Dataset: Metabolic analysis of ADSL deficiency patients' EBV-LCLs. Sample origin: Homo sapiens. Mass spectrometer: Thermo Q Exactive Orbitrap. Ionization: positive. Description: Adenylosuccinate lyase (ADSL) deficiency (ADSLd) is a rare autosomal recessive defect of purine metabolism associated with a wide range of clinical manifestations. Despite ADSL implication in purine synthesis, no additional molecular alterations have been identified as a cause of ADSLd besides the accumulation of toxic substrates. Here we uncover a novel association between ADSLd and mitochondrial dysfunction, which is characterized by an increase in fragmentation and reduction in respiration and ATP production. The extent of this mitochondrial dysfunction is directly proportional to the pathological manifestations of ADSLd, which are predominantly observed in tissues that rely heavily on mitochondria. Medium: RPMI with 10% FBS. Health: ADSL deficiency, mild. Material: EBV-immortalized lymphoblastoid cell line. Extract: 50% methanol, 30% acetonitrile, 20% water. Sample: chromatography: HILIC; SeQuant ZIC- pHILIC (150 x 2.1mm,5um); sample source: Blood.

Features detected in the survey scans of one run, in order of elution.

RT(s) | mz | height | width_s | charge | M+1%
696 | 226.068 | 1.4e5 | 34 | - | -
696 | 102.055 | 1.4e5 | 49 | - | -
696 | 205.108 | 9.9e4 | 172 | - | -
696 | 221.138 | 9.8e4 | 68 | - | -
696 | 140.021 | 9.1e4 | 38 | - | -
697 | 111.067 | 2.4e5 | 42 | - | -
697 | 168.123 | 9.9e4 | 92 | - | -
697 | 191.066 | 9.1e4 | 6 | - | -
697 | 131.118 | 8.8e4 | 10 | - | -
698 | 405.200 | 3.2e5 | 38 | 1 | 27
698 | 298.097 | 2.1e5 | 20 | - | -
698 | 250.093 | 1.7e5 | 10 | - | -
698 | 293.084 | 1.1e5 | 6 | - | -
698 | 218.110 | 9.4e4 | 101 | - | -
700 | 193.095 | 6.1e5 | 14 | 1 | 9
700 | 203.053 | 5.0e5 | 14 | - | -
700 | 140.068 | 1.3e5 | 24 | - | -
700 | 117.066 | 1.2e5 | 28 | - | -
700 | 301.071 | 8.0e4 | 10 | - | -
701 | 630.071 | 8.7e5 | 10 | - | -
701 | 275.104 | 7.3e5 | 38 | 1 | 11
701 | 138.055 | 6.3e5 | 13 | - | -
701 | 244.079 | 3.9e5 | 16 | - | -
701 | 105.042 | 3.9e5 | 42 | - | -
701 | 98.984 | 3.7e5 | 6 | - | -
701 | 127.087 | 2.4e5 | 46 | - | -
701 | 168.066 | 1.6e5 | 14 | - | -
701 | 234.065 | 1.5e5 | 35 | - | -
701 | 280.165 | 1.2e5 | 34 | - | -
701 | 272.150 | 1.2e5 | 200 | - | -
701 | 304.300 | 1.2e5 | 123 | - | -
701 | 208.108 | 1.2e5 | 162 | - | -
701 | 169.097 | 1.2e5 | 32 | - | -
701 | 235.154 | 1.0e5 | 28 | - | -
701 | 124.059 | 1.0e5 | 58 | - | -
701 | 178.107 | 9.1e4 | 29 | - | -
702 | 422.036 | 4.6e5 | 10 | - | -
702 | 652.053 | 4.2e5 | 10 | 1 | 20
702 | 674.035 | 2.6e5 | 11 | - | -
702 | 256.166 | 2.4e5 | 54 | - | -
702 | 332.185 | 2.1e5 | 391 | - | -
702 | 144.066 | 2.1e5 | 15 | - | -
702 | 225.135 | 1.9e5 | 62 | - | -
702 | 405.009 | 1.8e5 | 10 | - | -
702 | 198.124 | 1.5e5 | 33 | - | -
702 | 162.113 | 1.2e5 | 61 | - | -
702 | 231.134 | 9.2e4 | 59 | - | -
702 | 124.076 | 8.3e4 | 39 | - | -
704 | 88.076 | 9.8e5 | 404 | - | -
704 | 269.111 | 1.4e5 | 24 | - | -
704 | 408.368 | 1.3e5 | 87 | - | -
704 | 87.092 | 1.2e5 | 28 | - | -
704 | 270.181 | 1.2e5 | 34 | - | -
704 | 92.071 | 8.2e4 | 23 | - | -
705 | 132.077 | 4.7e5 | 46 | - | -
705 | 183.110 | 4.0e5 | 10 | - | -
705 | 146.165 | 3.2e5 | 43 | - | -
705 | 344.228 | 3.0e5 | 405 | - | -
705 | 631.074 | 1.7e5 | 10 | - | -
705 | 160.181 | 1.5e5 | 30 | - | -
705 | 209.069 | 1.1e5 | 20 | - | -
705 | 526.431 | 1.1e5 | 29 | - | -
705 | 103.087 | 1.1e5 | 42 | - | -
705 | 72.081 | 1.0e5 | 16 | - | -
705 | 217.069 | 1.0e5 | 29 | - | -
705 | 96.044 | 8.6e4 | 67 | - | -
705 | 182.118 | 8.3e4 | 75 | - | -
705 | 174.087 | 8.1e4 | 27 | - | -
706 | 145.097 | 2.4e5 | 57 | - | -
706 | 114.066 | 1.6e5 | 24 | - | -
706 | 87.044 | 9.5e4 | 10 | - | -
706 | 179.128 | 8.2e4 | 21 | - | -
706 | 275.258 | 8.1e4 | 57 | - | -
707 | 161.129 | 2.9e5 | 16 | - | -
707 | 274.092 | 1.2e5 | 9 | - | -
707 | 162.984 | 1.2e5 | 43 | - | -
707 | 292.103 | 1.2e5 | 9 | - | -
707 | 212.078 | 1.0e5 | 32 | - | -
707 | 296.918 | 1.0e5 | 8 | - | -
707 | 123.092 | 9.5e4 | 96 | - | -
707 | 141.051 | 8.6e4 | 39 | - | -
707 | 240.171 | 8.0e4 | 28 | - | -
709 | 324.059 | 3.0e5 | 11 | - | -
709 | 202.922 | 2.7e5 | 37 | - | -
709 | 112.087 | 2.5e5 | 43 | - | -
709 | 157.029 | 1.5e5 | 44 | - | -
709 | 360.047 | 9.2e4 | 33 | - | -
710 | 615.155 | 2.0e5 | 9 | - | -
710 | 137.984 | 2.0e5 | 37 | - | -
710 | 268.893 | 1.6e5 | 10 | - | -
710 | 203.956 | 1.6e5 | 13 | - | -
710 | 162.929 | 1.3e5 | 9 | - | -
710 | 158.173 | 1.2e5 | 32 | - | -
710 | 244.118 | 1.2e5 | 27 | - | -
710 | 308.885 | 1.1e5 | 5 | - | -
710 | 105.954 | 8.6e4 | 139 | - | -
711 | 129.102 | 7.1e5 | 253 | - | -
711 | 180.045 | 6.0e5 | 71 | - | -
711 | 126.137 | 8.9e4 | 66 | - | -
712 | 89.107 | 9.6e4 | 10 | - | -
